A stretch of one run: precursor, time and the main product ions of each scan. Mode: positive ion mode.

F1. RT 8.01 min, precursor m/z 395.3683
	Mz: 107.088, rel: 469
	Mz: 109.104, rel: 337
	Mz: 122.109, rel: 359
	Mz: 137.128, rel: 342
	Mz: 145.102, rel: 600
	Mz: 147.121, rel: 521
	Mz: 157.106, rel: 333
	Mz: 159.118, rel: 473
	Mz: 377.335, rel: 368
	Mz: 395.369, rel: 999

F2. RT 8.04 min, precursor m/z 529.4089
	Mz: 95.090, rel: 31
	Mz: 195.096, rel: 31
	Mz: 227.131, rel: 36
	Mz: 229.143, rel: 42
	Mz: 245.146, rel: 33
	Mz: 339.291, rel: 26
	Mz: 491.304, rel: 36
	Mz: 491.372, rel: 39
	Mz: 527.358, rel: 27
	Mz: 529.408, rel: 999

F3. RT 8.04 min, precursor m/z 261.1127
	Mz: 97.075, rel: 126
	Mz: 105.067, rel: 124
	Mz: 121.068, rel: 128
	Mz: 191.146, rel: 177
	Mz: 214.113, rel: 98
	Mz: 221.124, rel: 126
	Mz: 227.168, rel: 111
	Mz: 244.128, rel: 139
	Mz: 245.219, rel: 102
	Mz: 261.112, rel: 999

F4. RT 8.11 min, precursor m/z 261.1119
	Mz: 111.124, rel: 112
	Mz: 113.058, rel: 95
	Mz: 136.089, rel: 151
	Mz: 165.164, rel: 115
	Mz: 176.121, rel: 144
	Mz: 183.116, rel: 135
	Mz: 199.039, rel: 119
	Mz: 207.143, rel: 126
	Mz: 245.132, rel: 133
	Mz: 261.112, rel: 999

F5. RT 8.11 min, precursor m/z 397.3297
	Mz: 109.104, rel: 218
	Mz: 125.130, rel: 137
	Mz: 133.100, rel: 133
	Mz: 135.117, rel: 137
	Mz: 146.111, rel: 174
	Mz: 161.134, rel: 214
	Mz: 200.151, rel: 143
	Mz: 257.212, rel: 139
	Mz: 395.369, rel: 343
	Mz: 397.332, rel: 999

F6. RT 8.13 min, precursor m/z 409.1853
	Mz: 111.118, rel: 57
	Mz: 116.055, rel: 148
	Mz: 169.076, rel: 59
	Mz: 172.118, rel: 999
	Mz: 173.125, rel: 67
	Mz: 174.111, rel: 61
	Mz: 204.089, rel: 266
	Mz: 206.088, rel: 76
	Mz: 352.323, rel: 58
	Mz: 407.366, rel: 90

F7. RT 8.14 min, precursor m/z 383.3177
	Mz: 81.070, rel: 95
	Mz: 109.102, rel: 127
	Mz: 128.119, rel: 98
	Mz: 141.163, rel: 96
	Mz: 175.107, rel: 104
	Mz: 218.172, rel: 99
	Mz: 320.317, rel: 95
	Mz: 363.718, rel: 95
	Mz: 381.350, rel: 168
	Mz: 383.318, rel: 999

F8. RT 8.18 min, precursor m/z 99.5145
	Mz: 98.984, rel: 526
	Mz: 99.057, rel: 621
	Mz: 99.514, rel: 999

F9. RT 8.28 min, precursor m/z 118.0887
	Mz: 76.934, rel: 96
	Mz: 118.088, rel: 999

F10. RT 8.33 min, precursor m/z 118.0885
	Mz: 88.673, rel: 234
	Mz: 88.698, rel: 130
	Mz: 91.558, rel: 275
	Mz: 118.088, rel: 999

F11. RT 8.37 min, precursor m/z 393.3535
	Mz: 83.087, rel: 767
	Mz: 95.091, rel: 464
	Mz: 98.106, rel: 458
	Mz: 139.152, rel: 767
	Mz: 147.120, rel: 445
	Mz: 149.029, rel: 889
	Mz: 150.032, rel: 812
	Mz: 185.135, rel: 928
	Mz: 377.326, rel: 754
	Mz: 393.353, rel: 999

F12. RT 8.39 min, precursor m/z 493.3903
	Mz: 81.070, rel: 181
	Mz: 155.109, rel: 198
	Mz: 159.122, rel: 209
	Mz: 169.096, rel: 246
	Mz: 251.188, rel: 201
	Mz: 392.746, rel: 190
	Mz: 475.379, rel: 436
	Mz: 491.364, rel: 195
	Mz: 491.376, rel: 226
	Mz: 493.388, rel: 999

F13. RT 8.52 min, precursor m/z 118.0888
	Mz: 100.079, rel: 266
	Mz: 107.952, rel: 117
	Mz: 115.566, rel: 32
	Mz: 115.649, rel: 170
	Mz: 118.090, rel: 999

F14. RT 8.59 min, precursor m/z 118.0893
	Mz: 87.662, rel: 13
	Mz: 88.544, rel: 130
	Mz: 94.944, rel: 127
	Mz: 118.088, rel: 999

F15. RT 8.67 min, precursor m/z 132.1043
	Mz: 86.099, rel: 999
	Mz: 87.101, rel: 178
	Mz: 90.054, rel: 112
	Mz: 132.105, rel: 808

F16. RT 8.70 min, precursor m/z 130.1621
	Mz: 86.098, rel: 59
	Mz: 91.983, rel: 35
	Mz: 105.949, rel: 15
	Mz: 106.132, rel: 30
	Mz: 113.126, rel: 43
	Mz: 124.969, rel: 29
	Mz: 130.162, rel: 999

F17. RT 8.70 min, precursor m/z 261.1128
	Mz: 94.061, rel: 50
	Mz: 184.105, rel: 69
	Mz: 185.153, rel: 93
	Mz: 203.064, rel: 60
	Mz: 207.143, rel: 82
	Mz: 217.864, rel: 87
	Mz: 218.114, rel: 81
	Mz: 233.938, rel: 88
	Mz: 243.148, rel: 59
	Mz: 261.114, rel: 999

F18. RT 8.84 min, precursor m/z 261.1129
	Mz: 117.067, rel: 62
	Mz: 163.135, rel: 74
	Mz: 171.116, rel: 66
	Mz: 184.105, rel: 51
	Mz: 187.125, rel: 64
	Mz: 237.889, rel: 78
	Mz: 238.211, rel: 95
	Mz: 243.166, rel: 68
	Mz: 246.160, rel: 67
	Mz: 261.113, rel: 999

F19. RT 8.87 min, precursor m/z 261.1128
	Mz: 146.049, rel: 96
	Mz: 202.868, rel: 99
	Mz: 205.037, rel: 97
	Mz: 217.140, rel: 93
	Mz: 221.156, rel: 102
	Mz: 225.153, rel: 93
	Mz: 227.171, rel: 87
	Mz: 243.234, rel: 104
	Mz: 245.051, rel: 96
	Mz: 261.114, rel: 999

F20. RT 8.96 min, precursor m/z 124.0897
	Mz: 82.032, rel: 103
	Mz: 107.061, rel: 63
	Mz: 121.940, rel: 86
	Mz: 124.090, rel: 999

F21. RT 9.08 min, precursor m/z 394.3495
	Mz: 145.103, rel: 49
	Mz: 159.119, rel: 65
	Mz: 201.162, rel: 42
	Mz: 273.091, rel: 38
	Mz: 322.261, rel: 64
	Mz: 323.260, rel: 61
	Mz: 337.113, rel: 64
	Mz: 377.265, rel: 38
	Mz: 377.332, rel: 46
	Mz: 394.350, rel: 999

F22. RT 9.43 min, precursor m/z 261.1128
	Mz: 111.930, rel: 69
	Mz: 139.076, rel: 72
	Mz: 168.077, rel: 93
	Mz: 185.134, rel: 59
	Mz: 187.130, rel: 73
	Mz: 198.187, rel: 79
	Mz: 227.162, rel: 58
	Mz: 230.922, rel: 77
	Mz: 238.901, rel: 66
	Mz: 261.113, rel: 999

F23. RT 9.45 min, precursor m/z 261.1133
	Mz: 108.858, rel: 67
	Mz: 108.885, rel: 70
	Mz: 169.971, rel: 91
	Mz: 184.103, rel: 105
	Mz: 185.110, rel: 83
	Mz: 189.960, rel: 66
	Mz: 199.202, rel: 80
	Mz: 227.165, rel: 66
	Mz: 245.827, rel: 77
	Mz: 261.117, rel: 999

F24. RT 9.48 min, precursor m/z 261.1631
	Mz: 109.846, rel: 86
	Mz: 127.135, rel: 134
	Mz: 149.883, rel: 83
	Mz: 168.138, rel: 102
	Mz: 184.135, rel: 182
	Mz: 192.190, rel: 104
	Mz: 197.828, rel: 111
	Mz: 201.107, rel: 76
	Mz: 238.873, rel: 76
	Mz: 261.164, rel: 999

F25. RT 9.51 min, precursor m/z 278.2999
	Mz: 105.116, rel: 151
	Mz: 106.113, rel: 135
	Mz: 117.117, rel: 235
	Mz: 178.149, rel: 139
	Mz: 191.159, rel: 211
	Mz: 192.166, rel: 144
	Mz: 204.174, rel: 150
	Mz: 218.192, rel: 272
	Mz: 233.226, rel: 368
	Mz: 278.302, rel: 999

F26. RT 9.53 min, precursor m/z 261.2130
	Mz: 108.012, rel: 86
	Mz: 139.094, rel: 75
	Mz: 175.193, rel: 75
	Mz: 184.965, rel: 86
	Mz: 191.962, rel: 82
	Mz: 192.097, rel: 76
	Mz: 209.230, rel: 72
	Mz: 215.206, rel: 69
	Mz: 227.252, rel: 69
	Mz: 261.213, rel: 999

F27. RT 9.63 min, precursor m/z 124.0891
	Mz: 80.007, rel: 57
	Mz: 83.060, rel: 50
	Mz: 106.076, rel: 52
	Mz: 107.063, rel: 61
	Mz: 121.971, rel: 42
	Mz: 124.090, rel: 999

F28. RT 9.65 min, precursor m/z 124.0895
	Mz: 80.914, rel: 78
	Mz: 83.078, rel: 51
	Mz: 90.052, rel: 67
	Mz: 95.090, rel: 59
	Mz: 104.120, rel: 64
	Mz: 117.844, rel: 34
	Mz: 124.090, rel: 999

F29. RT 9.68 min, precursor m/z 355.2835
	Mz: 148.085, rel: 93
	Mz: 188.031, rel: 80
	Mz: 240.138, rel: 85
	Mz: 255.141, rel: 71
	Mz: 279.301, rel: 67
	Mz: 284.185, rel: 75
	Mz: 288.977, rel: 71
	Mz: 319.272, rel: 86
	Mz: 338.173, rel: 110
	Mz: 355.283, rel: 999

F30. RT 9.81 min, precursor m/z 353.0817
	Mz: 123.040, rel: 215
	Mz: 151.095, rel: 268
	Mz: 153.020, rel: 196
	Mz: 160.040, rel: 241
	Mz: 295.198, rel: 204
	Mz: 310.098, rel: 196
	Mz: 334.299, rel: 219
	Mz: 351.181, rel: 336
	Mz: 351.221, rel: 999
	Mz: 351.286, rel: 241

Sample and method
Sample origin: Homo sapiens
Acquired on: maXis
Preparation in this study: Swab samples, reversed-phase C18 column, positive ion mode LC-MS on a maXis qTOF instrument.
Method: C18 column, positive mode, maXis
Material: skin swab, hand
Dataset: Surferbiome Morocco
Repository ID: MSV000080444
